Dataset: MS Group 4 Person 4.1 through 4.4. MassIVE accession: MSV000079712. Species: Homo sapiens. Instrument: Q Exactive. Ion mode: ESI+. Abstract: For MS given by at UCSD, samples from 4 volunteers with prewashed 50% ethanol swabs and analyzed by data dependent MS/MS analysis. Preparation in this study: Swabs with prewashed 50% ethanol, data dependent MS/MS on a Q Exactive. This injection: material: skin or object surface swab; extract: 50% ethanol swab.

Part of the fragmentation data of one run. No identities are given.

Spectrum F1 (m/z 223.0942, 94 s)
40-100%: 223.094 | 0-10%: 99.045,120.081,149.096,155.975,156.984,177.957,200.972,205.084,207.099

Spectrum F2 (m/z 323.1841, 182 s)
40-100%: 323.188 | 10-40%: 99.044,111.081 | 0-10%: 95.050,109.065,123.081,125.096,135.080,151.039,202.107

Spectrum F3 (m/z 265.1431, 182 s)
40-100%: 265.142 | 10-40%: 93.070,95.050,99.044,109.065,119.086,159.117,191.107,231.138,249.148

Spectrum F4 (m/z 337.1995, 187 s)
40-100%: 337.198 | 0-10%: 95.050,95.087,99.045,107.086,109.065,123.081,125.098,135.081,153.091

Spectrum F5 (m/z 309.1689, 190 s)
40-100%: 309.168 | 10-40%: 99.044,107.086,123.081,125.096 | 0-10%: 81.070,93.070,109.065,121.101,149.096

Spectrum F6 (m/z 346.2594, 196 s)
40-100%: 125.096,160.133,346.259 | 10-40%: 99.044,107.049,155.107,173.117,188.070,211.132,302.223

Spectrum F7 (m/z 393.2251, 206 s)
40-100%: 393.225 | 0-10%: 99.045,107.086,109.065,121.102,125.096,135.081,149.023,150.027,375.221

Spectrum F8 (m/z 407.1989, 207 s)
40-100%: 99.044,107.086,109.065,123.044,123.081,125.096,219.047,251.125,385.039,389.200

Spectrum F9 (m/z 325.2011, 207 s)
40-100%: 83.050,93.070,99.045,107.086,109.065,123.081,125.096,183.102,267.163,325.204

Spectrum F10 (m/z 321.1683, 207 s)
40-100%: 321.167 | 10-40%: 109.065 | 0-10%: 95.050,95.086,99.045,107.086,125.096,135.081,149.096,305.179

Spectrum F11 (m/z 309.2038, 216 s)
40-100%: 99.044,107.049,123.081,125.096,133.065,137.060,161.060,162.068,235.075,291.195

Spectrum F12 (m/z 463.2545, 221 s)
40-100%: 463.259 | 0-10%: 83.050,93.070,95.050,95.086,99.044,107.086,109.065,123.081,125.096

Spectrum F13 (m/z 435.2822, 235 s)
40-100%: 435.278 | 0-10%: 93.071,99.045,107.086,125.096,149.062,167.070,177.055,181.052,209.080

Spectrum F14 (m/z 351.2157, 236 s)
40-100%: 351.214 | 10-40%: 99.046 | 0-10%: 93.072,95.087,107.087,121.103,123.082,125.098,197.157,333.212

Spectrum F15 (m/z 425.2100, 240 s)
40-100%: 81.070,95.086,99.045,107.086,123.117,125.096,181.084,211.094,237.110,267.120

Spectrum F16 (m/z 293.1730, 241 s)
40-100%: 293.177 | 10-40%: 93.070,95.086,99.045,105.070,107.086,123.042,123.081,127.112,275.205

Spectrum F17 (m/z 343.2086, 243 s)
40-100%: 343.209 | 10-40%: 81.071,93.070,95.086,107.086,109.101,125.096,137.060,240.232,291.196

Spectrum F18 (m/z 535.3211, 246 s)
40-100%: 535.329 | 0-10%: 93.070,107.086,125.096,137.060,184.073,335.183,379.208,419.243,517.317

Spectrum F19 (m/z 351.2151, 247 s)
40-100%: 351.214 | 0-10%: 81.070,93.070,95.086,107.086,109.102,119.086,123.081,125.096,333.205

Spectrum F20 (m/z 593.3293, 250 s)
40-100%: 81.071,89.060,95.086,107.086,125.096,167.072,189.115,227.127,245.142,379.210

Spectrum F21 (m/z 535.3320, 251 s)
40-100%: 535.328 | 0-10%: 95.086,107.086,125.096,184.073,335.182,393.224,419.242,477.281,517.316

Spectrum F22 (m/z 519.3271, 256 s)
40-100%: 85.029,93.070,95.086,99.045,107.086,109.101,125.096,133.101,149.096,184.073

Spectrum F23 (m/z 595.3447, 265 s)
40-100%: 595.348 | 10-40%: 93.070,95.086,99.045,107.086,125.096,351.215,379.210 | 0-10%: 81.070,109.102

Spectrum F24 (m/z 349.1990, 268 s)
40-100%: 349.198 | 10-40%: 81.071,95.086,99.044,107.086,125.096,180.102,189.115,251.126,286.180

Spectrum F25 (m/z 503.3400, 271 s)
40-100%: 81.071,93.070,95.086,99.045,107.086,109.102,119.086,121.101,125.096,485.329

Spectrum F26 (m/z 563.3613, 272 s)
40-100%: 563.358 | 0-10%: 81.070,95.086,107.086,109.102,123.081,125.096,227.127,383.294,447.279

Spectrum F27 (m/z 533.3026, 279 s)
40-100%: 95.086,104.107,107.086,109.065,123.082,125.096,135.081,184.073,191.105,417.232

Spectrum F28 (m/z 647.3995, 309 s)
40-100%: 647.398 | 0-10%: 75.045,81.070,93.070,95.086,107.086,109.101,121.101,125.096,131.070

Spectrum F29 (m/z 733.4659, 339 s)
40-100%: 733.471 | 0-10%: 81.071,89.060,93.070,95.086,107.086,109.102,125.096,133.086,449.200

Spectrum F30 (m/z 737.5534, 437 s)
40-100%: 737.553 | 0-10%: 209.048,529.418,715.635

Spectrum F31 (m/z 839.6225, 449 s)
40-100%: 839.620 | 0-10%: 115.113,173.155,555.360

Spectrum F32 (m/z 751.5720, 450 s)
40-100%: 751.569 | 0-10%: 87.045,89.061,103.076,115.076,117.092,280.761,317.091,483.682,671.309

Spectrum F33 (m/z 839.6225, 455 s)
40-100%: 839.621 | 0-10%: 117.092,173.156,555.355

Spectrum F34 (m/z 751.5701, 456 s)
40-100%: 751.570 | 0-10%: 87.093,115.077,117.092,741.308

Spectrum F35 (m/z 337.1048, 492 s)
40-100%: 337.104 | 10-40%: 315.890 | 0-10%: 87.129,94.759,273.015

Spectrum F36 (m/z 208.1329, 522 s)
40-100%: 149.060,184.969,203.938,208.136 | 10-40%: 84.961,151.041,174.987,185.928,192.105 | 0-10%: 150.065

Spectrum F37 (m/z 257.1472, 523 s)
40-100%: 140.068 | 10-40%: 197.891,215.904,234.955,253.881 | 0-10%: 89.061,141.073,194.946,213.888,233.895

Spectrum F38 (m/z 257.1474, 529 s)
40-100%: 140.068 | 10-40%: 234.956,253.885,257.148 | 0-10%: 141.073,194.945,197.894,200.921,215.905,217.963

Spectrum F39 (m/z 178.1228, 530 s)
40-100%: 178.125 | 10-40%: 119.051,155.977,174.988 | 0-10%: 91.056,113.965,120.053,132.971,147.046,172.953
